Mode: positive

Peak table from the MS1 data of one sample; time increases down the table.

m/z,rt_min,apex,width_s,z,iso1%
608.619,15.30,8.6e1,6,-,-
600.542,15.30,6.7e1,4,-,-
468.460,15.30,5.4e1,6,-,-
653.660,15.30,3.9e1,4,-,-
167.990,15.30,2.0e1,4,-,-
548.523,15.31,1.1e2,10,-,-
371.105,15.31,8.6e1,4,-,-
650.668,15.31,8.0e1,9,-,-
610.625,15.31,6.2e1,5,-,-
646.621,15.31,5.4e1,5,-,-
676.690,15.31,4.7e1,4,-,-
690.684,15.31,4.1e1,4,-,-
100.963,15.31,2.7e1,4,-,-
373.100,15.31,2.5e1,3,-,-
140.999,15.31,1.2e2,25,-,-
496.488,15.31,9.1e1,3,-,-
595.608,15.31,5.2e1,5,-,-
637.646,15.31,4.7e1,5,-,-
702.691,15.31,3.9e1,5,-,-
688.667,15.31,3.8e1,4,-,-
178.999,15.31,1.5e1,4,-,-
620.626,15.32,9.7e1,5,-,-
101.071,15.32,8.7e1,6,-,-
615.265,15.32,4.6e1,4,-,-
718.743,15.32,3.0e1,3,-,-
495.474,15.32,3.0e1,5,-,-
103.957,15.32,2.0e1,7,-,-
144.988,15.33,7.4e1,13,-,-
658.625,15.33,6.4e1,5,-,-
568.582,15.34,1.0e2,7,-,-
554.568,15.34,9.8e1,3,-,-
137.965,15.34,4.4e1,5,-,-
270.282,15.34,3.5e1,4,-,-
687.664,15.34,3.0e1,4,-,-
560.529,15.35,1.1e2,10,1,45
456.467,15.35,3.3e1,4,-,-
114.013,15.35,2.4e1,4,-,-
224.988,15.35,2.0e1,3,-,-
186.990,15.36,6.6e1,3,-,-
549.528,15.36,6.2e1,11,-,-
664.675,15.36,5.9e1,5,-,-
484.497,15.36,5.6e1,4,-,-
575.535,15.36,5.2e1,5,-,-
542.556,15.36,4.7e1,6,-,-
511.508,15.36,4.5e1,8,-,-
137.971,15.36,2.6e1,6,-,-
565.566,15.37,7.2e1,5,-,-
498.507,15.37,6.9e1,8,-,-
625.643,15.37,3.9e1,3,-,-
512.522,15.37,7.9e1,7,-,-
690.697,15.37,4.3e1,4,-,-
637.661,15.37,3.8e1,5,-,-
117.961,15.37,2.1e1,3,-,-
561.120,15.37,1.0e1,2,-,-
554.555,15.38,1.1e2,4,-,-
115.966,15.38,5.0e1,6,-,-
620.615,15.39,9.6e1,5,-,-
506.482,15.39,7.0e1,7,-,-
494.480,15.40,7.1e1,3,-,-
662.646,15.40,6.4e1,5,-,-
482.476,15.40,6.2e1,3,-,-
549.512,15.40,4.2e1,5,-,-
125.974,15.40,1.9e1,6,-,-
599.640,15.40,1.5e1,4,-,-
606.599,15.41,1.1e2,5,1,46
632.625,15.41,9.5e1,10,-,-
618.602,15.41,9.5e1,10,-,-
532.490,15.41,7.0e1,9,-,-
558.515,15.41,5.3e1,5,-,-
642.620,15.41,4.9e1,5,-,-
714.727,15.41,2.7e1,6,-,-
734.764,15.41,2.3e1,4,-,-
490.427,15.41,2.2e1,4,-,-
610.620,15.42,9.2e1,7,-,-
144.989,15.42,7.5e1,6,-,-
537.527,15.42,7.5e1,18,-,-
630.599,15.42,6.6e1,3,-,-
647.634,15.42,4.7e1,5,-,-
454.431,15.42,2.4e1,6,-,-
182.968,15.42,1.1e2,11,-,-
526.538,15.42,1.1e2,5,-,-
577.555,15.42,6.8e1,10,-,-
674.661,15.42,6.2e1,7,-,-
544.490,15.42,5.1e1,10,-,-
183.967,15.42,2.3e1,5,-,-
745.729,15.42,1.5e1,5,-,-
766.764,15.42,1.1e1,5,-,-
588.558,15.43,9.8e1,11,-,-
660.650,15.43,7.4e1,11,-,-
541.556,15.43,5.8e1,12,-,-
670.650,15.43,5.2e1,8,-,-
603.559,15.43,4.7e1,7,-,-
639.647,15.43,4.1e1,6,-,-
712.671,15.43,3.5e1,4,-,-
114.014,15.43,2.5e1,5,-,-
672.660,15.44,5.9e1,7,-,-
621.614,15.44,5.6e1,8,-,-
619.604,15.44,5.4e1,5,-,-
666.662,15.44,4.5e1,3,-,-
110.018,15.44,3.3e1,5,-,-
